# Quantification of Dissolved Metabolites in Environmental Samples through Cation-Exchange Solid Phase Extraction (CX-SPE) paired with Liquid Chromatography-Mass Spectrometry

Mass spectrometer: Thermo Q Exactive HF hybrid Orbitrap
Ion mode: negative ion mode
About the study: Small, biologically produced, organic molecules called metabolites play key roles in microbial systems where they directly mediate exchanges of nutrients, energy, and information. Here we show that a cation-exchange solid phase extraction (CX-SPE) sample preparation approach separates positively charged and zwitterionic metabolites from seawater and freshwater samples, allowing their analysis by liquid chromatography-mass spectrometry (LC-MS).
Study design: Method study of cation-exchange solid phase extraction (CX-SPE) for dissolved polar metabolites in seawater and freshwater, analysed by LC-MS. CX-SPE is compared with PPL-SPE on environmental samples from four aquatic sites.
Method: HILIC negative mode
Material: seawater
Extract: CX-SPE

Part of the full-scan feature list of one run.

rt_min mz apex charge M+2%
18.03 212.130 6.8e4 - -
18.04 214.080 2.4e5 - -
18.04 61.027 5.3e4 - -
18.08 160.070 4.4e4 - -
18.09 309.886 9.0e4 - -
18.09 110.071 3.7e4 - -
18.11 212.878 5.4e4 - -
18.13 61.017 1.0e5 - -
18.13 61.027 5.7e4 - -
18.13 125.899 5.3e4 - -
18.14 61.003 6.8e4 - -
18.19 217.073 4.6e4 - -
18.19 197.083 3.8e4 - -
18.22 229.084 4.1e4 - -
18.22 155.045 3.8e4 - -
18.24 156.041 4.3e4 - -
18.24 84.044 3.8e4 - -
18.26 98.024 2.8e5 - -
18.26 94.004 1.1e5 - -
18.26 112.998 5.6e4 - -
18.26 426.860 5.1e4 - -
18.26 240.089 4.6e4 - -
18.26 123.030 3.6e4 - -
18.27 141.000 1.3e5 - -
18.27 114.935 9.8e4 - -
18.29 212.132 6.7e4 - -
18.29 227.089 6.0e4 - -
18.29 126.934 4.1e4 - -
18.29 61.986 4.0e4 - -
18.29 111.008 3.8e4 - -
18.31 125.899 3.9e4 - -
18.34 114.935 8.3e4 - -
18.34 286.891 3.9e4 - -
18.36 282.912 3.7e4 - -
18.36 262.908 3.7e4 - -
18.37 61.027 6.1e4 - -
18.41 107.037 7.9e4 - -
18.41 215.094 5.4e4 - -
18.41 223.073 4.4e4 - -
18.41 170.047 3.8e4 - -
